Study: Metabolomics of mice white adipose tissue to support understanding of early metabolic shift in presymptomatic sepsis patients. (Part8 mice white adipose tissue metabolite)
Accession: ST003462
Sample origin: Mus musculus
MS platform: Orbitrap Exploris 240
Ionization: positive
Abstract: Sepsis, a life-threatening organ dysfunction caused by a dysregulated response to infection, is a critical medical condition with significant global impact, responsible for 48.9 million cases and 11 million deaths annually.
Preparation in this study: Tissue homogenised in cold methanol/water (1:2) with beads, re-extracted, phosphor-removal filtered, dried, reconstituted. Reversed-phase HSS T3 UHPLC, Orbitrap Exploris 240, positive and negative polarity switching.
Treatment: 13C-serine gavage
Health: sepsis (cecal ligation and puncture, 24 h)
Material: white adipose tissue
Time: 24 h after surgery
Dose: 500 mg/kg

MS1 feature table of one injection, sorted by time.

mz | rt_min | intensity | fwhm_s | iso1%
267.268 | 12.62 | 6.0e4 | 9 | -
423.275 | 12.62 | 6.0e4 | 12 | -
447.283 | 12.63 | 8.0e4 | 5 | -
197.117 | 12.63 | 7.6e4 | 29 | -
804.489 | 12.63 | 7.5e4 | 12 | -
631.393 | 12.63 | 7.4e4 | 8 | -
215.164 | 12.63 | 6.2e4 | 8 | -
716.552 | 12.64 | 1.6e5 | 12 | -
258.214 | 12.64 | 9.2e4 | 72 | -
521.828 | 12.64 | 8.2e4 | 17 | -
152.969 | 12.64 | 7.2e4 | 11 | -
127.112 | 12.64 | 6.9e4 | 23 | -
125.107 | 12.64 | 6.7e4 | 7 | -
153.127 | 12.64 | 6.3e4 | 8 | -
93.070 | 12.64 | 6.0e4 | 13 | -
225.185 | 12.64 | 6.0e4 | 3 | -
471.796 | 12.65 | 6.8e4 | 10 | -
168.102 | 12.65 | 6.4e4 | 14 | -
672.525 | 12.66 | 2.4e5 | 12 | 40
67.054 | 12.68 | 6.8e4 | 9 | -
196.126 | 12.68 | 6.7e4 | 27 | -
158.118 | 12.68 | 6.3e4 | 11 | -
279.232 | 12.69 | 7.6e4 | 56 | -
148.097 | 12.69 | 7.2e4 | 8 | -
684.203 | 12.69 | 6.1e4 | 23 | -
477.301 | 12.70 | 9.2e4 | 43 | -
347.125 | 12.70 | 6.9e4 | 16 | -
218.211 | 12.70 | 6.2e4 | 11 | -
469.296 | 12.71 | 7.3e4 | 12 | -
380.301 | 12.71 | 6.4e4 | 8 | -
422.348 | 12.71 | 6.2e4 | 7 | -
197.154 | 12.72 | 7.6e4 | 75 | -
628.499 | 12.73 | 3.4e5 | 12 | 32
184.133 | 12.73 | 7.2e4 | 9 | -
143.070 | 12.73 | 7.0e4 | 17 | -
150.113 | 12.73 | 6.2e4 | 7 | -
129.048 | 12.73 | 6.1e4 | 3 | -
158.962 | 12.74 | 6.1e4 | 5 | -
700.262 | 12.75 | 6.9e4 | 8 | -
319.284 | 12.75 | 6.3e4 | 18 | -
434.852 | 12.76 | 8.7e4 | 22 | -
272.258 | 12.76 | 6.9e4 | 24 | -
415.211 | 12.76 | 6.9e4 | 28 | -
282.204 | 12.76 | 6.0e4 | 9 | -
584.473 | 12.78 | 3.7e5 | 13 | -
609.881 | 12.78 | 7.3e4 | 6 | -
573.359 | 12.78 | 6.6e4 | 4 | -
587.868 | 12.79 | 7.7e4 | 9 | -
89.964 | 12.80 | 8.3e4 | 97 | -
540.447 | 12.81 | 4.4e5 | 12 | 35
585.477 | 12.81 | 1.4e5 | 12 | -
285.221 | 12.81 | 1.4e5 | 7 | -
495.224 | 12.81 | 7.7e4 | 49 | -
359.243 | 12.81 | 6.0e4 | 11 | -
253.142 | 12.82 | 7.0e4 | 34 | -
632.277 | 12.82 | 6.9e4 | 18 | -
315.253 | 12.82 | 6.5e4 | 17 | -
471.796 | 12.82 | 6.4e4 | 5 | -
135.969 | 12.83 | 6.0e4 | 9 | -
207.174 | 12.84 | 6.9e4 | 16 | -
237.221 | 12.84 | 6.4e4 | 11 | -
135.102 | 12.84 | 6.2e4 | 16 | -
207.159 | 12.84 | 6.2e4 | 12 | -
549.507 | 12.85 | 6.8e4 | 21 | -
431.777 | 12.85 | 6.5e4 | 5 | -
114.055 | 12.85 | 6.2e4 | 9 | -
139.075 | 12.86 | 8.8e4 | 167 | -
625.588 | 12.86 | 6.7e4 | 11 | -
496.421 | 12.87 | 3.9e5 | 13 | 30
494.173 | 12.87 | 9.8e4 | 6 | -
144.066 | 12.87 | 7.7e4 | 22 | -
183.174 | 12.87 | 7.3e4 | 22 | -
67.054 | 12.87 | 6.4e4 | 5 | -
445.120 | 12.88 | 1.2e5 | 7 | -
255.158 | 12.88 | 7.5e4 | 65 | -
716.552 | 12.88 | 7.2e4 | 3 | -
187.096 | 12.90 | 6.3e4 | 20 | -
114.066 | 12.91 | 6.2e4 | 9 | -
543.842 | 12.92 | 1.0e5 | 7 | -
631.393 | 12.92 | 8.1e4 | 15 | -
446.801 | 12.92 | 7.3e4 | 9 | -
189.112 | 12.92 | 7.2e4 | 16 | -
380.337 | 12.92 | 6.5e4 | 7 | -
365.303 | 12.92 | 6.4e4 | 8 | -
452.395 | 12.93 | 3.2e5 | 12 | 33
408.368 | 12.93 | 1.5e5 | 13 | -
237.185 | 12.93 | 8.1e4 | 6 | -
190.988 | 12.93 | 7.9e4 | 32 | -
528.768 | 12.93 | 7.3e4 | 43 | -
337.932 | 12.93 | 6.9e4 | 26 | -
304.261 | 12.94 | 2.7e5 | 6 | -
441.298 | 12.94 | 1.1e5 | 207 | -
150.112 | 12.94 | 7.4e4 | 11 | -
125.032 | 12.95 | 8.0e4 | 54 | -
206.988 | 12.95 | 7.5e4 | 7 | -
153.127 | 12.95 | 6.8e4 | 29 | -
185.154 | 12.95 | 6.5e4 | 9 | -
361.222 | 12.95 | 6.2e4 | 12 | -
447.283 | 12.95 | 6.1e4 | 7 | -
113.096 | 12.96 | 8.2e4 | 12 | -
127.075 | 12.96 | 6.9e4 | 18 | -
115.039 | 12.97 | 1.5e5 | 31 | -
187.133 | 12.97 | 8.3e4 | 20 | -
287.269 | 12.97 | 6.7e4 | 22 | -
522.753 | 12.98 | 7.9e4 | 4 | -
507.793 | 12.98 | 7.9e4 | 13 | -
522.598 | 12.98 | 7.2e4 | 7 | -
518.812 | 12.98 | 6.9e4 | 28 | -
244.191 | 12.99 | 1.0e5 | 221 | -
97.101 | 12.99 | 8.2e4 | 74 | -
119.086 | 12.99 | 7.3e4 | 10 | -
716.437 | 12.99 | 7.3e4 | 16 | -
199.133 | 12.99 | 6.9e4 | 9 | -
489.314 | 12.99 | 6.7e4 | 7 | -
279.232 | 12.99 | 6.7e4 | 4 | -
637.468 | 12.99 | 6.1e4 | 5 | -
362.327 | 13.01 | 6.4e5 | 7 | 21
374.307 | 13.01 | 5.5e5 | 7 | -
379.262 | 13.01 | 2.7e5 | 7 | -
357.281 | 13.01 | 2.0e5 | 6 | -
371.296 | 13.01 | 9.9e4 | 3 | -
99.080 | 13.01 | 8.6e4 | 168 | -
85.101 | 13.01 | 8.3e4 | 11 | -
331.889 | 13.01 | 7.8e4 | 14 | -
246.862 | 13.01 | 7.5e4 | 101 | -
197.117 | 13.01 | 7.1e4 | 22 | -
93.070 | 13.01 | 6.7e4 | 5 | -
148.973 | 13.01 | 6.4e4 | 6 | -
807.573 | 13.02 | 3.3e5 | 72 | 36
628.500 | 13.02 | 1.9e5 | 7 | -
373.311 | 13.02 | 1.5e5 | 6 | -
691.529 | 13.02 | 1.4e5 | 3 | -
686.576 | 13.02 | 1.2e5 | 3 | -
453.191 | 13.02 | 8.7e4 | 4 | -
395.237 | 13.02 | 8.3e4 | 4 | -
311.295 | 13.02 | 8.1e4 | 5 | -
326.147 | 13.02 | 7.4e4 | 46 | -
319.284 | 13.02 | 6.8e4 | 10 | -
848.516 | 13.02 | 6.5e4 | 8 | -
388.323 | 13.03 | 2.3e5 | 7 | -
393.278 | 13.03 | 1.6e5 | 8 | -
431.209 | 13.03 | 1.1e5 | 5 | -
271.263 | 13.03 | 8.7e4 | 3 | -
103.075 | 13.03 | 8.0e4 | 27 | -
440.268 | 13.03 | 7.9e4 | 14 | -
587.868 | 13.03 | 7.8e4 | 29 | -
158.962 | 13.03 | 7.5e4 | 8 | -
282.204 | 13.03 | 6.9e4 | 6 | -
127.112 | 13.03 | 6.8e4 | 7 | -
268.227 | 13.03 | 6.3e4 | 32 | -
535.335 | 13.04 | 1.2e5 | 55 | -
513.322 | 13.04 | 9.9e4 | 38 | -
394.281 | 13.04 | 7.7e4 | 5 | -
297.242 | 13.04 | 6.9e4 | 12 | -
148.097 | 13.04 | 6.8e4 | 8 | -
67.054 | 13.04 | 6.6e4 | 11 | -
806.569 | 13.05 | 5.7e5 | 84 | -
584.473 | 13.05 | 2.1e5 | 8 | -
257.247 | 13.05 | 1.5e5 | 8 | -
375.311 | 13.05 | 1.2e5 | 6 | -
287.269 | 13.05 | 6.6e4 | 17 | -
237.185 | 13.06 | 7.6e4 | 13 | -
143.070 | 13.06 | 7.2e4 | 47 | -
270.279 | 13.07 | 1.6e5 | 11 | -
172.170 | 13.07 | 7.5e4 | 24 | -
716.553 | 13.08 | 8.9e4 | 7 | -
585.476 | 13.08 | 7.3e4 | 5 | -
253.946 | 13.08 | 6.1e4 | 15 | -
804.489 | 13.10 | 7.1e4 | 6 | -
540.447 | 13.12 | 2.6e5 | 7 | 34
181.987 | 13.12 | 7.6e4 | 14 | -
543.842 | 13.12 | 7.6e4 | 7 | -
503.799 | 13.12 | 6.7e4 | 7 | -
672.525 | 13.13 | 1.5e5 | 9 | 47
517.778 | 13.13 | 9.1e4 | 86 | -
758.568 | 13.13 | 8.9e4 | 7 | -
760.463 | 13.13 | 8.1e4 | 24 | -
369.384 | 13.13 | 6.6e4 | 22 | -
429.369 | 13.14 | 8.3e4 | 5 | -
174.962 | 13.14 | 7.3e4 | 19 | -
532.711 | 13.14 | 6.5e4 | 5 | -
628.379 | 13.14 | 6.0e4 | 9 | -
200.165 | 13.15 | 6.1e4 | 6 | -
87.077 | 13.17 | 2.0e5 | 15 | -
361.222 | 13.17 | 6.7e4 | 7 | -
88.039 | 13.18 | 7.0e4 | 7 | -
282.204 | 13.18 | 6.0e4 | 7 | -
628.499 | 13.19 | 2.0e5 | 9 | 38
497.424 | 13.19 | 8.2e4 | 6 | -
199.133 | 13.19 | 8.0e4 | 22 | -
365.303 | 13.19 | 7.8e4 | 33 | -
521.773 | 13.19 | 6.9e4 | 10 | -
511.328 | 13.20 | 7.0e4 | 5 | -
123.055 | 13.20 | 6.4e4 | 6 | -
719.703 | 13.20 | 6.4e4 | 11 | -
225.185 | 13.20 | 6.2e4 | 5 | -
193.159 | 13.21 | 7.7e4 | 11 | -
653.407 | 13.21 | 6.6e4 | 6 | -
453.398 | 13.22 | 8.1e4 | 5 | -
184.133 | 13.22 | 7.2e4 | 14 | -
